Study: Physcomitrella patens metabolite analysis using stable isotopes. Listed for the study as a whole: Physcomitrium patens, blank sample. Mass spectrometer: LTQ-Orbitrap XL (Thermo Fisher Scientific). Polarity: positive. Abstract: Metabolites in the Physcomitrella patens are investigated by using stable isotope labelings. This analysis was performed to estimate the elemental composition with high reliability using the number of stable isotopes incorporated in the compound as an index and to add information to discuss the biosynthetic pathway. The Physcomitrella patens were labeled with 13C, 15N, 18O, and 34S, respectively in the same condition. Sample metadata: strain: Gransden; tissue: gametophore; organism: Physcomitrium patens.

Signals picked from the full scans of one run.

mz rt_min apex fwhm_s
561.720 5.30 7.1e4 16
520.739 5.30 6.8e4 16
429.240 5.30 6.6e4 23
280.818 5.30 5.3e4 19
688.662 5.30 5.2e4 16
729.642 5.30 5.2e4 16
604.700 5.30 5.1e4 16
477.758 5.30 4.3e4 16
772.624 5.30 4.1e4 16
786.585 5.30 3.9e4 14
393.797 5.30 3.6e4 16
594.745 5.30 3.3e4 8
616.664 5.30 3.3e4 16
606.699 5.30 3.2e4 7
448.741 5.30 3.2e4 16
870.546 5.30 2.9e4 14
309.836 5.30 2.9e4 19
522.737 5.30 2.8e4 16
510.784 5.30 2.5e4 8
190.912 5.33 2.2e5 13
276.871 5.33 9.9e4 11
106.951 5.33 7.1e4 11
895.568 5.33 6.5e4 16
866.599 5.33 6.1e4 9
231.988 5.33 5.6e4 14
813.604 5.33 5.5e4 16
897.566 5.33 4.7e4 16
761.130 5.33 4.6e4 11
981.527 5.33 3.8e4 14
313.071 5.33 3.2e4 11
846.629 5.33 3.0e4 8
534.701 5.33 2.9e4 7
829.609 5.36 1.9e5 11
612.717 5.36 1.7e5 11
787.628 5.36 1.6e5 11
189.160 5.36 1.5e5 13
1032.525 5.36 1.1e5 11
360.833 5.36 8.4e4 13
702.668 5.36 7.9e4 9
318.941 5.36 7.5e4 14
661.686 5.36 6.9e4 11
190.157 5.36 6.8e4 13
811.606 5.36 6.4e4 16
950.561 5.36 6.2e4 9
1114.489 5.36 5.6e4 11
201.089 5.36 4.9e4 19
846.091 5.36 4.4e4 12
996.534 5.36 4.3e4 9
194.033 5.36 4.2e4 17
979.530 5.36 4.2e4 16
698.676 5.36 4.1e4 9
614.715 5.36 3.8e4 12
1034.523 5.36 3.8e4 8
887.072 5.36 3.7e4 9
1118.485 5.36 3.3e4 4
458.755 5.36 3.2e4 12
542.713 5.36 3.1e4 19
821.622 5.36 3.1e4 9
787.131 5.36 3.1e4 8
868.548 5.36 3.0e4 12
774.622 5.36 2.9e4 14
820.623 5.36 2.7e4 6
528.756 5.38 1.8e5 13
745.648 5.38 1.7e5 9
871.590 5.38 1.7e5 11
913.571 5.38 1.5e5 9
713.655 5.38 1.5e5 9
955.551 5.38 1.4e5 9
786.629 5.38 1.4e5 7
788.627 5.38 1.4e5 9
744.648 5.38 1.3e5 9
168.930 5.38 1.3e5 12
828.610 5.38 1.3e5 11
1030.527 5.38 1.2e5 11
880.078 5.38 1.1e5 9
997.533 5.38 1.1e5 11
870.591 5.38 1.1e5 9
703.667 5.38 1.1e5 11
654.787 5.38 1.1e5 9
912.572 5.38 9.4e4 9
1040.512 5.38 9.1e4 7
795.118 5.38 8.7e4 9
229.110 5.38 8.6e4 9
954.553 5.38 8.4e4 7
1039.513 5.38 7.8e4 9
1116.487 5.38 7.3e4 9
660.687 5.38 7.0e4 9
402.902 5.38 6.9e4 13
197.024 5.38 6.7e4 17
567.834 5.38 6.5e4 11
486.864 5.38 6.0e4 11
1089.983 5.38 5.6e4 9
804.110 5.38 5.5e4 11
808.166 5.38 5.4e4 4
972.033 5.38 5.4e4 11
1052.495 5.38 5.2e4 9
1131.964 5.38 5.1e4 9
1038.515 5.38 5.0e4 9
273.136 5.38 4.8e4 12
782.638 5.38 4.7e4 11
1257.404 5.38 4.7e4 6
198.033 5.38 4.4e4 14
872.091 5.38 4.2e4 7
464.765 5.38 4.1e4 6
956.053 5.38 4.1e4 7
1166.455 5.38 4.0e4 6
1005.022 5.38 3.8e4 7
188.622 5.38 3.7e4 17
830.111 5.38 3.7e4 7
1207.437 5.38 3.6e4 6
287.162 5.38 3.5e4 16
188.626 5.38 3.5e4 27
192.910 5.38 3.4e4 10
678.168 5.38 3.3e4 12
803.111 5.38 3.3e4 11
788.130 5.38 3.3e4 6
530.754 5.38 3.3e4 14
719.150 5.38 3.3e4 12
572.823 5.38 3.2e4 11
1040.014 5.38 3.2e4 7
858.583 5.38 3.1e4 12
233.982 5.38 3.1e4 16
188.619 5.38 3.1e4 16
845.092 5.38 3.0e4 11
868.582 5.38 2.9e4 11
935.605 5.38 2.9e4 6
188.611 5.38 2.9e4 29
906.583 5.38 2.6e4 9
578.239 5.38 2.6e4 22
668.674 5.40 2.1e5 11
1004.520 5.40 2.1e5 11
1089.481 5.40 2.0e5 7
1216.422 5.40 1.9e5 7
796.117 5.40 1.7e5 9
922.059 5.40 1.7e5 7
378.805 5.40 1.6e5 12
1173.442 5.40 1.4e5 7
838.097 5.40 1.4e5 7
964.040 5.40 1.3e5 7
754.136 5.40 1.3e5 7
1088.481 5.40 1.2e5 7
1049.001 5.40 1.1e5 6
837.098 5.40 1.1e5 7
210.882 5.40 1.0e5 11
879.079 5.40 1.0e5 7
1214.424 5.40 9.9e4 7
1006.021 5.40 9.6e4 7
753.137 5.40 8.6e4 7
711.156 5.40 8.1e4 7
712.155 5.40 8.0e4 7
921.060 5.40 7.9e4 7
651.796 5.40 6.9e4 11
1048.002 5.40 6.8e4 7
1258.404 5.40 6.7e4 6
963.040 5.40 6.7e4 7
738.748 5.40 6.7e4 11
1081.495 5.40 6.7e4 7
570.825 5.40 6.6e4 12
106.949 5.40 6.5e4 9
882.076 5.40 6.3e4 6
107.171 5.40 6.2e4 9
315.950 5.40 5.9e4 11
930.052 5.40 5.9e4 9
822.710 5.40 5.8e4 7
1300.383 5.40 5.5e4 9
632.687 5.40 5.3e4 11
126.921 5.40 5.2e4 12
209.105 5.40 4.8e4 16
483.873 5.40 4.5e4 12
188.637 5.40 4.5e4 12
720.149 5.40 4.4e4 11
767.682 5.40 4.3e4 7
399.911 5.40 4.2e4 13
585.711 5.40 4.1e4 7
584.712 5.40 3.9e4 9
188.628 5.40 3.9e4 20
188.633 5.40 3.6e4 12
735.757 5.40 3.6e4 7
188.643 5.40 3.6e4 12
188.614 5.40 3.4e4 12
829.111 5.40 3.4e4 7
188.640 5.40 3.2e4 19
188.646 5.40 3.2e4 23
906.671 5.40 3.2e4 9
819.719 5.40 3.1e4 7
824.708 5.40 3.0e4 9
821.716 5.40 2.9e4 7
914.072 5.40 2.8e4 9
627.194 5.40 2.8e4 7
188.607 5.40 2.7e4 13
170.928 5.40 2.5e4 14
762.129 5.43 6.9e4 12
670.174 5.43 5.5e4 7
888.072 5.43 5.1e4 12
645.681 5.43 4.4e4 16
188.630 5.43 4.2e4 11
188.623 5.43 3.8e4 29
188.617 5.43 3.2e4 27
188.609 5.43 3.1e4 29
940.547 5.43 2.7e4 14
